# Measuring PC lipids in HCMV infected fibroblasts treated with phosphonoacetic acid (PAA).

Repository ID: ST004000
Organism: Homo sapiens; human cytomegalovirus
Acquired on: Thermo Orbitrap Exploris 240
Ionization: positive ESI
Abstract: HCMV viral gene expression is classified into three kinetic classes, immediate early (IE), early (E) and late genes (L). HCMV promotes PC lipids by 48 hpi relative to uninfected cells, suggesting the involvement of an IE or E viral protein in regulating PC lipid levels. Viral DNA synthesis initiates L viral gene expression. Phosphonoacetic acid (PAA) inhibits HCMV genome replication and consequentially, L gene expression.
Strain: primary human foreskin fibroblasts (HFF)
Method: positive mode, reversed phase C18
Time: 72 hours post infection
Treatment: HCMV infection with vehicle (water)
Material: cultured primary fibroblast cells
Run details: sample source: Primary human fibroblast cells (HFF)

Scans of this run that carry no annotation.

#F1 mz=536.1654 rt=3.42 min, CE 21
57.0649 230
124.0877 337
128.9928 277
221.0882 269
299.0627 595
306.9257 283
415.0360 289
429.1562 282
536.1652 999

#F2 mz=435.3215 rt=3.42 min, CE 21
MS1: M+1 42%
119.9266 155
170.0783 136
202.0777 999
202.8935 144
203.0839 228

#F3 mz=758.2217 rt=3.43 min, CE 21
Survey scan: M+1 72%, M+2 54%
149.0448 73
202.0774 188
221.0846 86
225.0434 75
239.0949 62
281.0512 131
299.0618 369
341.0187 64
355.0694 135
359.0278 204
415.0366 174
429.0894 173
503.1082 117
758.2219 999

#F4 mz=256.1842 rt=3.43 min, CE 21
194.0088 121
202.0776 109
256.1842 999

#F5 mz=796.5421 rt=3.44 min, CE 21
97.9581 180
115.0220 173
145.9643 151
184.9897 161
202.0772 999
207.9839 153
267.9552 143
342.3008 158
629.8734 187
749.9742 160
796.5413 749

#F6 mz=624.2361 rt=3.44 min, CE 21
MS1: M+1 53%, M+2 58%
97.9320 149
192.7817 157
202.0777 999
203.0821 314
239.0946 215
295.1031 274
341.0760 139
414.1418 165
450.6570 170
495.4678 170
537.1087 144
606.2316 157
619.6886 155
624.2358 303

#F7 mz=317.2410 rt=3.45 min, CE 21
66.0449 500
95.8804 518
102.1277 999
151.0380 579
193.0205 627
264.3301 467

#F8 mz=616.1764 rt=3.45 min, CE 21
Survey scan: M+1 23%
80.9478 79
202.0779 506
218.9077 74
418.2882 68
429.3181 74
616.1765 999

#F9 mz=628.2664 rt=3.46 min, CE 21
83.8954 134
119.8671 136
200.8492 134
202.0783 999
203.0853 174
203.2024 143
226.1662 147
326.2155 126
370.4507 141
379.4171 138
400.8420 130
401.1958 156
430.2093 157
549.6863 200

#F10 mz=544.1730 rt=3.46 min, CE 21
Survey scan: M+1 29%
106.8989 146
125.8815 149
156.8415 152
172.9624 154
203.0855 999

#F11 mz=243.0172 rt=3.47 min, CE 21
127.8681 174
132.9736 172
154.1963 163
203.0855 999
208.8564 157
213.7753 198

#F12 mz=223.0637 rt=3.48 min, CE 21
56.8927 25
91.0409 18
131.0137 19
149.0232 53
203.0858 109
223.0636 999

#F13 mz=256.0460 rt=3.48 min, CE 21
88.0757 186
194.0092 723
256.0457 999

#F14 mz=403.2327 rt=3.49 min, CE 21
53.1720 166
78.5071 165
91.7064 142
116.2292 152
138.6801 175
196.5148 187
276.9863 999

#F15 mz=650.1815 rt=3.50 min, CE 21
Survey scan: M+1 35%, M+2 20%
121.1162 450
131.8791 465
136.9992 400
181.2239 421
222.7476 489
254.1606 422
263.0511 508
513.0334 421
527.0547 999
624.0869 505

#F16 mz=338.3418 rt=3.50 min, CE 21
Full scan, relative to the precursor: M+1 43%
51.0366 83
76.0049 94
97.8715 81
198.9848 89
338.3416 999

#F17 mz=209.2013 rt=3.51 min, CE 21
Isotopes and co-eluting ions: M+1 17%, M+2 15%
77.8743 23
89.9699 20
100.0638 22
104.8468 23
110.9061 22
131.8605 18
149.0233 43
163.9039 20
200.7939 23
209.2012 999

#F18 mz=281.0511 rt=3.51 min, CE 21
74.0126 120
77.0108 117
281.0508 999

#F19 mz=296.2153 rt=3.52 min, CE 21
73.1078 72
125.1075 266
207.1858 552
216.1472 70
281.0511 293
296.2153 999

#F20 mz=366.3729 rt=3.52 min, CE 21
78.9946 337
81.0005 307
102.8720 339
102.9408 341
136.8215 358
239.9805 328
301.9757 329
366.3735 999

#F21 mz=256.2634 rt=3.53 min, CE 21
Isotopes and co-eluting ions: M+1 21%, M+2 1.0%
194.0092 11
256.2633 999

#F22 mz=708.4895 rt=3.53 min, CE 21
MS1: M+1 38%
89.0597 147
146.1839 115
177.1127 125
287.0813 96
307.0953 116
708.4890 999

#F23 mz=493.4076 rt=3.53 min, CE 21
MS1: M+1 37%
54.0775 92
61.9275 100
102.1279 257
143.1446 100
171.8022 85
184.0733 999
198.9065 91
203.0850 429

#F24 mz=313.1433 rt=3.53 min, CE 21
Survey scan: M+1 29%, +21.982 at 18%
51.9350 152
80.9477 178
114.9654 176
141.9878 160
281.0517 307
297.0461 223
299.0617 999

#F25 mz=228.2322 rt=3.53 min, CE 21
50.0322 51
66.0149 47
117.9256 58
130.1744 49
168.0546 51
199.1450 54
220.9026 61
228.2321 999

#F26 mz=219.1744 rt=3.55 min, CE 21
66.0048 55
67.0717 55
203.0704 44
219.1743 999

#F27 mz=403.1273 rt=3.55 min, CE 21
66.9985 146
156.9922 122
203.0857 999
276.9862 814
285.1845 136
372.3277 154
403.1269 327

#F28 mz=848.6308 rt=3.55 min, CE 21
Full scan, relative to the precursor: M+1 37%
133.9806 290
156.1399 278
185.8404 259
517.8469 292
848.6289 999

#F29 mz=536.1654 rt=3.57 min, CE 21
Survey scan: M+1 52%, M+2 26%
63.3385 228
93.2693 225
97.4295 206
115.0471 211
299.0607 459
536.1648 999

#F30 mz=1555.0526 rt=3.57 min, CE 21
170.0302 759
170.5652 811
180.4777 730
278.2419 817
402.3828 844
1154.8998 999
1434.5856 981

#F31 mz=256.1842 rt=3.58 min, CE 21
194.0092 121
256.1841 999

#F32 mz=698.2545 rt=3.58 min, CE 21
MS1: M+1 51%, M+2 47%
156.1032 180
220.8922 174
221.0844 508
239.0956 366
239.1234 188
295.1036 610
301.0225 196
323.8347 248
369.1215 340
443.8059 196
486.9420 196
547.1894 198
643.5266 218
698.2579 999

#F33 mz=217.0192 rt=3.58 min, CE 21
111.0442 159
155.0704 232
173.0807 362
187.0088 196
199.0087 146
203.0040 430
217.0193 999

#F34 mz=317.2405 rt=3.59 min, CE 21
102.1277 999
108.1013 540
176.7956 521
176.8864 568
213.9983 542
314.2238 719

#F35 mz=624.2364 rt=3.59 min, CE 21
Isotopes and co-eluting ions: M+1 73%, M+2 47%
83.9577 311
221.0846 456
225.0426 390
239.0943 475
269.0268 354
295.1031 386
340.1225 317
444.2967 370
624.2356 999

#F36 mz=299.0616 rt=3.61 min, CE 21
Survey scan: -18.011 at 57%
163.1967 146
203.0854 999
228.0737 152
249.2672 142
281.0505 270
283.0492 217
299.0618 688

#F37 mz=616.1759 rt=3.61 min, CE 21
71.0122 72
172.1833 85
321.1927 96
409.2227 77
616.1772 999

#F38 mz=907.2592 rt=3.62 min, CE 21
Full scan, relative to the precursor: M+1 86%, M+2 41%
203.0853 999
424.8440 172
463.0542 164
907.2587 984

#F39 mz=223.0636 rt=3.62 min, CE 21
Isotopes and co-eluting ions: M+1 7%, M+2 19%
59.9943 23
148.9049 23
149.0231 34
203.0851 135
207.0336 27
207.8128 23
223.0636 999

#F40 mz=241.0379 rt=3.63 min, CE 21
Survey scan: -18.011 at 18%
63.0785 144
102.1279 289
115.1490 160
119.0358 150
119.9480 162
202.0779 999

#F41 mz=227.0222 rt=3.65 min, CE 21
65.8811 142
67.9077 134
102.1278 283
202.0777 999
215.0403 329

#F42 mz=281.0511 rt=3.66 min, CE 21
82.9453 117
84.0556 93
153.8646 103
202.0774 735
203.0837 166
209.8349 101
281.0516 999

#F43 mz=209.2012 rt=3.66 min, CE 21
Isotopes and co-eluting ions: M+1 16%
47.9732 21
103.8753 23
202.0772 136
209.2011 999

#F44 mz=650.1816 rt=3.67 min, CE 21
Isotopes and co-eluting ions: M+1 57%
136.9907 149
202.0776 999
203.0820 165
239.8876 164
269.3248 152
452.9827 183
527.0564 251

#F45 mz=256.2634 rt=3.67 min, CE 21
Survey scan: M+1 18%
194.0092 14
256.2632 999

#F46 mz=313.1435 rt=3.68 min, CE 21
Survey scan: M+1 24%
67.0771 118
80.9201 106
91.0544 111
203.0853 889
281.0509 265
299.0622 999

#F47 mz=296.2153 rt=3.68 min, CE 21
60.0307 51
61.9191 56
125.1074 211
149.8395 50
178.9834 50
207.1856 333
243.9760 52
281.0512 237
296.2154 999

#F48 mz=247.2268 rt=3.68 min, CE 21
107.0701 999

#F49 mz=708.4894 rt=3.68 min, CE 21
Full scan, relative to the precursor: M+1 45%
96.8998 275
102.9254 317
110.1356 233
111.1362 281
277.7708 228
686.3204 320
694.1260 255
708.4891 999

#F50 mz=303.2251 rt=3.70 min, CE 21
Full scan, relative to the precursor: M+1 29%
58.0710 592
102.1279 999
163.9881 547
182.9040 580
247.9168 641

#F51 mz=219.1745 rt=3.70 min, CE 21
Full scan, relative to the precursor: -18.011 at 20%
68.0614 42
171.8684 42
203.0852 409
219.1743 999

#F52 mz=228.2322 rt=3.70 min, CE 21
76.9385 52
95.9614 52
163.9577 49
203.0855 486
228.2321 999

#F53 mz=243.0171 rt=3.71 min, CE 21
80.8742 999
239.2683 942

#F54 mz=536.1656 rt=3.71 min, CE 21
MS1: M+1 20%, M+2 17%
82.0282 159
203.0856 999
281.0516 167
299.0628 251
503.1066 170
526.1464 208
536.1650 467

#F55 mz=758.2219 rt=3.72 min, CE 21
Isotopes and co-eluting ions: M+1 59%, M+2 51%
149.0448 92
167.0553 55
221.0841 58
239.0944 77
281.0508 91
299.0615 406
341.0169 70
344.9768 42
355.0692 165
359.0283 178
415.0363 141
429.0897 140
503.1077 121
758.2210 999

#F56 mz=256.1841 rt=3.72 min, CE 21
88.0758 44
194.0093 111
256.1843 999

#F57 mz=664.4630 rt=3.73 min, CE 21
133.0861 163
143.0053 147
177.1134 140
203.0851 787
289.0945 145
291.1505 158
372.8095 153
532.5932 179
651.8624 160
664.4646 999

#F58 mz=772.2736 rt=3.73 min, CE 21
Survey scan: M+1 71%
81.8844 432
168.1265 472
291.2258 429
659.7852 416
772.2711 999

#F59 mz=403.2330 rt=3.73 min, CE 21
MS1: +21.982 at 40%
76.8956 183
134.9829 163
145.8502 158
151.1279 179
276.9867 999
349.7850 191

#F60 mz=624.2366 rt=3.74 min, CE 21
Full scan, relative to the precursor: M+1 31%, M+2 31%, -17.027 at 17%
86.8830 193
145.8174 165
154.8840 209
203.0853 999
218.8817 153
221.0840 300
290.7138 163
359.4109 192
458.6776 188
566.2030 170
624.2360 634

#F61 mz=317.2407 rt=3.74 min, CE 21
102.1279 397
131.9779 197
203.0855 999
299.1625 219

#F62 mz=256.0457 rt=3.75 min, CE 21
88.0757 235
194.0092 529
203.0853 376
256.0460 999

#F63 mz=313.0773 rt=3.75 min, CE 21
281.0516 240
297.0468 153
299.0619 999

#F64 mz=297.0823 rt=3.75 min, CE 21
66.0036 75
106.1453 65
203.0856 385
210.1543 66
281.0506 999
297.0809 442

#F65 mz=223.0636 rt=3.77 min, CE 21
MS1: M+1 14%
84.9972 20
97.9123 22
149.0233 42
166.9809 21
200.2293 22
203.0850 109
207.0320 32
223.0637 999

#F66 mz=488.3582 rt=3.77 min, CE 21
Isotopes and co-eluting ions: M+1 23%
55.0793 216
85.9225 218
133.0857 290
209.1471 247
359.2067 518
488.3590 999

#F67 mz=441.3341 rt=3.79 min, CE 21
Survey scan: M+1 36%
64.8988 93
181.9860 97
182.9702 100
203.0858 502
441.3343 999

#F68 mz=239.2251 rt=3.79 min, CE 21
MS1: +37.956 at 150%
50.0512 94
102.1277 999
160.0496 112
166.8421 127
177.1576 107
193.1197 92
203.0851 568
232.0174 112
233.9523 100

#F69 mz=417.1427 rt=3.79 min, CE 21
64.9659 129
86.0651 145
90.9097 132
103.8553 136
140.0250 156
207.9742 157
276.9853 195
291.0017 999
354.0739 160
417.1428 446

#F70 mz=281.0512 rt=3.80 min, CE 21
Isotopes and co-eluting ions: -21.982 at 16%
75.8974 117
96.9177 97
203.0851 599
212.0831 123
281.0515 999

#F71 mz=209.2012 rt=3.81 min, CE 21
54.0218 21
149.0233 29
187.9880 20
209.2011 999

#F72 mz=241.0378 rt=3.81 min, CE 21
102.1277 999
209.1901 534
241.0386 571

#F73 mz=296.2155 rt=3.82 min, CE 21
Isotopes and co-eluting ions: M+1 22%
80.0595 54
82.8678 53
90.9767 95
94.9937 61
123.8616 61
125.1072 291
127.0615 63
146.9584 76
203.0850 321
207.1856 463
254.3214 57
281.0512 240
296.2156 999

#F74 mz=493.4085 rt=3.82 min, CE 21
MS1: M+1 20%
95.0875 68
102.1278 271
114.1312 75
122.9059 82
134.0439 72
136.8828 65
184.0734 999
275.8248 68
355.8571 75
440.9679 80

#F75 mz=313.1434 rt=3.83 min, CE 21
60.0620 101
120.8659 116
127.0931 95
152.8257 100
281.0509 276
299.0620 999

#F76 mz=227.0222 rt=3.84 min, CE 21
81.9702 464
102.1277 999
215.0400 816

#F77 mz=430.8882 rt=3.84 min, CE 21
56.0093 135
80.1103 127
98.9843 318
202.0776 999
208.9533 193
225.2147 149

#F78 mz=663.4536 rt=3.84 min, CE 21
98.0299 175
126.0288 179
135.8677 204
183.8741 171
194.7654 190
202.0779 999
203.0847 273
423.4199 182
435.0075 216
459.2611 170
495.2621 196
582.8006 185
663.4531 250

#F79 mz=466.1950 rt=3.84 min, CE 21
150.8938 971
219.2754 723
266.9734 999
279.2412 758
281.7032 868
295.1573 901
346.9111 913

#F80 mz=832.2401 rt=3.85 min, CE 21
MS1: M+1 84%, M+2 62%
149.0453 89
221.0845 120
233.8287 80
239.0944 98
281.0512 104
299.0624 207
355.0705 566
376.8871 69
415.0379 101
429.0900 75
481.2527 62
506.9850 61
601.8927 61
832.2401 999

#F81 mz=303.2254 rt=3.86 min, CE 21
63.9193 450
102.1276 999
203.0856 688
252.0954 471
254.2916 426

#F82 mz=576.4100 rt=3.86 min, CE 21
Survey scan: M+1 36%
96.0794 239
217.8247 253
248.2265 240
277.2162 250
327.8362 280
389.6895 223
486.0736 230
560.1956 249
576.4106 999

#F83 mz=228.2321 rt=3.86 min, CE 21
164.0072 48
190.8968 49
202.0779 360
203.0845 53
219.8011 48
228.2323 999

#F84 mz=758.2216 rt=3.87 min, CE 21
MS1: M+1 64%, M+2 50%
149.0449 57
167.0553 56
202.0777 190
221.0842 45
239.0948 99
281.0504 153
299.0620 282
341.0175 49
355.0702 117
359.0289 168
415.0367 117
429.0878 132
503.1071 99
758.2216 999

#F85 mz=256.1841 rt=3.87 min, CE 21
88.0757 52
194.0094 81
202.0781 83
256.1843 999

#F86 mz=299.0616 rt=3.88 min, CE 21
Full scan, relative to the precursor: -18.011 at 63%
55.9862 130
69.8965 139
101.0663 132
194.0089 236
259.7961 135
281.1527 138
282.2789 999

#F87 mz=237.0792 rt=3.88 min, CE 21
107.0853 42
131.0855 999
222.1405 54
237.0792 791

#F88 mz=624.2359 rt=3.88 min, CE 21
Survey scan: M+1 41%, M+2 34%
295.1045 437
381.9476 362
391.4628 386
488.3203 339
597.6224 360
607.2130 400
624.2336 999

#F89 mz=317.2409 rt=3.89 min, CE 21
56.9038 378
62.9074 463
80.9246 412
102.1278 999
118.0207 392
299.1615 590

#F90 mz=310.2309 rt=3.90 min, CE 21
125.1073 126
203.0854 881
207.1857 411
252.7599 117
310.2308 999

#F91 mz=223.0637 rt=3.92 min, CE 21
53.0137 23
64.0115 21
84.9632 23
93.8888 22
207.0325 88
223.0638 999
